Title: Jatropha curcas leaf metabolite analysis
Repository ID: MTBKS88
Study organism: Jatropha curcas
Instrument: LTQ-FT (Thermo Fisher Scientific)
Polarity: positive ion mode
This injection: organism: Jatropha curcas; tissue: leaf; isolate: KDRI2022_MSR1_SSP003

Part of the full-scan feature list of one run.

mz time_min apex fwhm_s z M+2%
469.354 24.69 2.4e4 31 - -
376.038 24.71 1.7e5 19 1 -
235.181 24.71 1.0e5 7 - -
379.039 24.71 2.4e4 20 - -
379.039 24.94 2.5e4 7 - -
376.038 24.99 1.8e5 39 1 6
235.181 24.99 9.7e4 30 1 -
309.998 24.99 4.6e4 10 - -
309.999 25.05 3.1e4 8 - -
309.998 25.21 3.7e4 6 - -
235.181 25.26 9.2e4 6 1 -
437.144 25.26 4.7e4 11 1 -
379.039 25.29 2.3e4 31 - -
377.042 25.35 3.1e4 13 - -
235.181 25.40 1.0e5 20 - -
380.032 25.48 4.8e4 23 1 -
581.151 25.63 1.7e5 10 1 4
603.133 25.63 6.5e4 12 1 4
377.042 25.63 3.5e4 24 - -
581.128 25.63 2.6e4 14 1 -
235.181 25.68 9.0e4 9 - -
309.998 25.71 3.8e4 7 - -
235.180 25.75 9.9e4 12 - -
309.998 25.83 4.5e4 7 1 -
235.181 25.86 1.0e5 15 - -
380.032 25.86 4.5e4 19 1 -
376.038 25.89 1.7e5 34 1 -
379.039 25.89 2.3e4 12 - -
235.181 26.20 9.1e4 32 - -
788.312 26.22 2.3e4 17 - -
235.181 26.30 9.9e4 6 1 2
380.032 26.42 4.4e4 13 1 14
377.042 26.42 3.1e4 62 - -
235.181 26.45 7.8e4 7 - -
308.001 26.65 4.1e4 7 - -
451.124 26.68 1.6e5 24 1 2
376.038 26.68 1.6e5 34 - -
235.181 26.68 9.5e4 31 - -
473.106 26.68 5.9e4 24 1 -
380.032 26.68 4.2e4 16 - -
451.110 26.68 2.5e4 24 1 -
451.118 26.68 2.5e4 22 1 15
380.032 26.77 4.5e4 7 1 -
235.181 26.83 8.4e4 7 - -
622.177 26.86 4.4e4 10 1 -
627.132 26.86 4.0e4 10 1 -
605.151 26.86 4.0e4 10 1 -
380.032 26.99 4.6e4 12 - -
376.038 27.07 1.7e5 19 - -
235.180 27.07 9.6e4 30 - -
309.999 27.10 3.3e4 10 - -
235.181 27.18 7.3e4 6 - -
380.032 27.21 5.2e4 11 - -
308.001 27.23 4.6e4 9 1 -
589.144 27.25 2.4e4 13 - -
565.156 27.28 1.3e6 12 1 4
565.134 27.28 2.3e5 12 1 4
584.129 27.28 1.1e5 12 2 -
1151.286 27.28 1.1e5 10 1 21
587.129 27.28 8.8e4 13 - -
587.114 27.28 8.6e4 13 1 -
1129.305 27.28 7.6e4 10 1 22
282.572 27.28 7.4e4 12 - -
282.578 27.28 5.7e4 12 2 -
282.576 27.28 3.8e4 12 2 -
866.204 27.28 3.6e4 7 2 -
282.581 27.28 3.2e4 10 2 -
293.569 27.28 2.8e4 13 - -
343.081 27.30 4.0e4 12 2 -
587.138 27.35 6.5e5 15 1 -
565.166 27.35 1.1e5 12 1 51
235.181 27.35 1.0e5 6 - -
343.081 27.35 6.0e4 13 - -
649.108 27.35 4.5e4 15 1 -
1173.430 27.35 2.4e4 13 1 -
309.998 27.48 3.9e4 8 1 44
235.181 27.51 1.1e5 20 1 -
380.032 27.51 5.1e4 19 - -
377.042 27.51 3.2e4 7 - -
379.039 27.65 2.6e4 15 - -
309.999 27.81 3.8e4 11 - -
379.039 27.81 2.5e4 17 - -
377.042 27.87 3.6e4 10 - -
235.181 27.92 7.5e4 7 - -
536.228 27.95 2.3e4 18 1 -
380.032 28.01 5.9e4 13 1 -
587.137 28.01 4.7e4 11 1 -
378.026 28.01 3.5e4 832 - -
377.042 28.01 3.5e4 23 - -
379.039 28.01 2.7e4 30 - -
565.156 28.04 6.1e4 13 1 -
235.181 28.07 8.1e4 7 1 -
579.150 28.10 4.1e4 12 1 -
235.181 28.13 1.0e5 39 1 -
308.001 28.13 6.0e4 33 - -
609.272 28.13 5.7e4 56 1 5
376.039 28.16 1.6e5 7 - -
649.269 28.16 1.5e5 10 1 4
644.313 28.16 1.2e5 10 1 -
649.241 28.16 2.7e4 10 1 -
